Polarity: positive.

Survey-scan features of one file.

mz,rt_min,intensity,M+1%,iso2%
688.673,15.24,2.0e1,-,-
609.609,15.24,1.8e1,-,-
145.959,15.25,4.5e1,-,-
564.536,15.25,3.9e1,-,-
620.617,15.25,2.9e1,-,-
523.494,15.25,2.2e1,-,-
530.468,15.25,1.5e1,-,-
670.635,15.25,1.5e1,-,-
829.502,15.25,6.8e1,-,-
165.992,15.25,5.3e1,-,-
114.018,15.25,3.4e1,-,-
518.465,15.25,2.1e1,-,-
551.532,15.25,1.9e1,-,-
535.499,15.25,1.7e1,-,-
548.516,15.26,3.6e1,-,-
824.529,15.26,3.4e1,-,-
526.531,15.26,3.0e1,-,-
634.621,15.26,3.0e1,-,-
146.981,15.26,3.0e1,-,-
567.553,15.26,1.7e1,-,-
649.629,15.26,1.7e1,-,-
313.912,15.26,1.5e1,-,-
186.979,15.27,5.8e1,-,-
830.521,15.27,3.3e1,-,-
578.557,15.27,3.3e1,-,-
563.527,15.27,2.3e1,-,-
605.586,15.27,2.1e1,-,-
623.621,15.27,1.6e1,-,-
604.574,15.28,3.3e1,-,-
588.530,15.28,2.4e1,-,-
100.012,15.29,6.8e1,-,-
510.490,15.29,4.1e1,-,-
608.603,15.29,3.4e1,-,-
644.605,15.29,2.6e1,-,-
600.540,15.29,1.6e1,-,-
223.987,15.30,4.3e1,-,-
620.591,15.30,3.5e1,-,-
621.607,15.30,2.5e1,-,-
449.251,15.30,2.3e1,-,-
284.912,15.31,4.4e1,-,-
610.621,15.31,3.9e1,-,-
591.557,15.31,2.5e1,-,-
646.613,15.31,2.4e1,-,-
567.562,15.31,2.3e1,-,-
549.531,15.31,2.0e1,-,-
241.883,15.31,1.6e1,-,-
144.984,15.31,5.6e1,-,-
566.555,15.31,3.7e1,-,-
560.508,15.31,3.1e1,-,-
465.266,15.31,2.4e1,-,-
562.529,15.32,3.9e1,-,-
453.782,15.32,3.4e1,-,-
167.987,15.32,2.0e1,-,-
927.227,15.32,1.7e1,-,-
393.206,15.33,4.8e1,-,-
245.881,15.33,3.9e1,-,-
540.550,15.33,3.8e1,-,-
536.505,15.33,3.1e1,-,-
636.636,15.33,2.7e1,-,-
498.495,15.33,2.5e1,-,-
824.545,15.33,2.4e1,-,-
616.569,15.33,2.4e1,-,-
664.666,15.33,2.2e1,-,-
528.529,15.33,2.1e1,-,-
631.588,15.33,1.8e1,-,-
556.572,15.33,1.5e1,-,-
371.104,15.34,8.7e1,38,-
552.541,15.34,4.7e1,-,-
632.598,15.34,2.8e1,-,-
702.679,15.34,2.1e1,-,-
373.089,15.34,1.9e1,-,-
113.518,15.34,1.8e1,-,-
559.126,15.35,8.8e1,-,-
593.563,15.35,4.3e1,-,-
576.538,15.35,3.9e1,-,-
554.182,15.35,3.3e1,-,-
568.577,15.35,3.1e1,-,-
520.486,15.35,2.9e1,-,-
569.193,15.35,2.3e1,-,-
558.481,15.35,2.2e1,-,-
674.660,15.35,2.1e1,-,-
182.193,15.35,1.8e1,-,-
124.967,15.35,1.4e1,-,-
441.315,15.36,8.1e1,-,-
423.309,15.36,7.7e1,-,-
606.595,15.36,3.4e1,-,-
265.254,15.36,2.9e1,-,-
586.535,15.36,2.5e1,-,-
463.295,15.36,2.2e1,-,-
447.256,15.36,1.7e1,-,-
715.182,15.36,1.7e1,-,-
492.459,15.36,1.5e1,-,-
615.256,15.36,7.8e1,-,-
592.571,15.36,4.9e1,-,-
641.257,15.36,4.6e1,-,-
635.625,15.36,1.8e1,-,-
575.520,15.36,1.6e1,-,-
186.981,15.37,5.3e1,-,-
534.490,15.37,3.6e1,-,-
633.406,15.37,3.2e1,-,-
